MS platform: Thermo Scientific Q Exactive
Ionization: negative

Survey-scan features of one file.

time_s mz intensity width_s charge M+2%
559 209.949 9.3e4 10 - -
559 147.102 8.4e4 20 - -
559 262.023 7.6e4 18 - -
559 327.181 4.7e4 13 - -
559 124.905 4.2e4 37 - -
559 256.006 4.2e4 27 - -
559 209.155 4.1e4 14 - -
559 147.023 4.1e4 71 - -
559 309.171 3.9e4 25 - -
559 123.946 3.7e4 23 - -
560 189.070 4.0e5 10 1 -
560 216.087 7.1e4 14 - -
560 210.041 5.5e4 23 - -
562 88.998 5.1e4 8 - -
563 124.984 3.8e5 11 - -
563 88.040 3.1e5 4 - -
563 267.094 2.9e5 13 - -
563 204.099 9.6e4 10 - -
563 207.077 9.4e4 18 - -
563 150.002 8.4e4 124 - -
563 190.051 6.7e4 28 - -
563 140.964 6.3e4 18 - -
563 248.973 5.8e4 35 - -
563 238.040 4.9e4 28 - -
563 118.005 3.9e4 124 - -
564 201.124 1.6e5 10 - -
564 71.013 7.5e4 117 - -
564 229.009 7.3e4 118 - -
564 240.076 5.6e4 11 - -
566 318.029 2.3e5 11 - -
566 364.124 1.0e5 23 - -
566 388.184 8.4e4 17 - -
566 405.164 6.9e4 10 - -
566 336.018 6.3e4 18 - -
566 282.096 6.2e4 8 - -
566 385.073 5.9e4 14 - -
566 416.198 5.5e4 11 - -
566 437.504 3.9e4 6 - -
567 300.106 2.8e5 11 1 -
567 445.200 2.0e5 8 1 -
567 459.196 1.2e5 7 - -
567 240.085 1.1e5 11 - -
567 218.006 1.1e5 8 - -
567 346.015 1.1e5 11 - -
567 219.003 7.1e4 6 - -
567 147.085 6.5e4 24 - -
567 517.154 5.2e4 7 - -
567 361.039 5.2e4 10 - -
567 88.997 4.9e4 15 - -
567 105.046 4.2e4 47 - -
569 334.021 1.1e5 11 - -
569 298.044 6.7e4 16 - -
569 444.203 6.2e4 7 - -
569 322.088 5.8e4 9 - -
569 193.911 5.2e4 113 - -
569 183.004 4.7e4 117 - -
569 400.054 4.5e4 13 - -
569 378.214 4.1e4 21 - -
569 358.065 4.0e4 9 - -
569 132.982 3.7e4 18 - -
570 307.112 5.3e4 13 - -
572 181.073 3.2e5 11 1 -
572 165.019 6.5e4 25 - -
572 123.989 5.5e4 16 - -
573 105.989 3.3e5 128 - -
573 164.003 3.0e5 10 - -
573 181.009 8.5e4 16 - -
573 209.949 4.5e4 30 - -
573 198.892 3.9e4 14 - -
574 109.041 3.3e5 83 - -
574 74.962 5.6e4 25 - -
574 165.055 4.7e4 27 - -
574 101.981 3.8e4 7 - -
576 260.083 1.6e5 32 - -
576 256.236 1.2e5 135 - -
576 163.040 6.2e4 14 - -
576 99.045 5.9e4 12 - -
576 235.061 5.5e4 30 - -
577 317.148 2.3e5 10 - -
577 242.078 2.1e5 11 - -
577 236.105 1.3e5 52 - -
577 295.166 1.0e5 12 - -
577 242.151 8.6e4 10 - -
577 169.087 7.8e4 152 - -
577 162.056 7.1e4 49 - -
577 512.286 6.7e4 11 - -
577 323.081 5.9e4 10 - -
577 89.035 5.2e4 24 - -
577 134.024 5.0e4 7 - -
579 212.835 1.8e5 18 - -
579 233.064 1.7e5 38 - -
579 321.081 1.6e5 23 - -
579 371.180 9.7e4 8 - -
579 200.023 8.4e4 6 - -
579 185.118 6.5e4 10 - -
579 166.064 6.5e4 12 - -
579 189.953 6.3e4 22 - -
579 118.051 6.3e4 8 - -
579 216.088 6.0e4 11 - -
579 127.076 5.8e4 17 - -
580 194.046 2.0e5 15 - -
580 113.061 1.9e5 15 - -
580 377.122 1.8e5 11 - -
580 409.148 1.8e5 10 - -
580 244.100 1.7e5 22 - -
580 228.064 1.4e5 20 - -
580 439.219 1.1e5 8 - -
580 213.186 1.1e5 25 - -
580 382.117 9.0e4 7 - -
580 96.977 8.4e4 34 - -
580 145.050 7.3e4 10 - -
580 289.080 6.7e4 12 - -
580 227.075 6.6e4 14 - -
580 228.038 6.6e4 7 - -
580 192.041 6.4e4 8 - -
580 190.108 6.1e4 11 - -
580 115.921 5.9e4 15 - -
580 130.957 5.6e4 17 - -
581 219.101 3.2e5 11 - -
581 170.080 3.0e5 20 - -
581 359.150 2.6e5 15 - -
581 169.833 1.5e5 10 - -
581 214.833 1.5e5 18 - -
581 323.156 1.3e5 14 - -
581 143.071 1.2e5 191 - -
581 215.065 1.2e5 14 - -
581 379.118 8.0e4 12 - -
581 303.120 6.2e4 11 - -
581 254.036 5.8e4 17 - -
581 171.832 3.7e4 15 - -
583 306.049 2.4e5 17 1 50
583 76.970 2.4e5 63 - -
583 223.798 1.8e5 14 - -
583 167.836 1.7e5 15 - -
583 430.223 1.6e5 11 - -
583 214.070 1.3e5 17 - -
583 317.139 1.3e5 15 - -
583 299.138 1.2e5 14 - -
583 281.248 8.8e4 7 - -
583 448.196 7.7e4 7 - -
583 222.021 7.2e4 17 - -
583 241.217 5.9e4 36 - -
583 414.246 5.7e4 6 - -
584 131.138 4.3e5 14 - -
584 188.046 4.0e5 17 - -
584 283.264 3.0e5 56 1 -
584 173.004 2.1e5 20 - -
584 221.800 1.4e5 18 - -
584 221.154 1.3e5 22 - -
584 343.172 1.2e5 17 - -
584 120.016 1.1e5 62 - -
584 225.796 1.1e5 11 - -
584 151.040 1.1e5 267 - -
584 175.001 8.4e4 20 - -
584 436.240 7.4e4 12 - -
584 165.040 5.6e4 46 - -
584 159.066 4.9e4 111 - -
584 71.013 4.7e4 15 - -
585 216.830 6.6e4 17 - -
585 226.801 6.3e4 21 - -
585 341.122 4.4e4 11 - -
587 252.083 1.3e5 22 - -
587 147.031 9.7e4 32 - -
587 365.167 8.9e4 15 - -
587 122.025 8.5e4 7 - -
587 156.066 6.5e4 11 - -
587 200.889 4.1e4 16 - -
588 131.043 2.1e5 10 - -
588 164.139 9.6e4 13 - -
588 197.087 4.0e4 8 - -
588 309.171 4.0e4 49 - -
590 191.040 3.8e5 48 - -
590 221.093 3.0e5 10 - -
590 191.034 8.6e4 48 - -
590 164.005 8.5e4 14 - -
590 189.954 5.4e4 15 - -
590 153.922 4.2e4 25 - -
590 441.153 4.0e4 21 - -
590 120.987 3.8e4 48 - -
591 156.991 2.5e5 121 - -
591 130.109 1.0e5 14 - -
593 140.963 9.0e4 27 - -
593 180.926 5.5e4 17 - -
593 222.937 4.9e4 28 - -
594 139.015 8.7e4 23 - -
594 122.025 5.6e4 14 - -
595 158.939 9.2e4 20 - -
595 145.050 5.2e4 17 - -
595 243.062 4.7e4 10 - -
597 141.070 1.0e5 17 - -
598 190.121 4.4e4 13 - -
601 140.964 1.0e5 10 - -
601 118.969 8.5e4 37 - -
601 139.087 6.8e4 11 - -
601 164.035 5.3e4 31 - -
601 88.998 4.8e4 17 - -
601 216.900 3.9e4 21 - -
602 109.041 2.9e5 31 - -
602 154.947 2.1e5 48 - -
602 152.996 4.8e4 11 - -
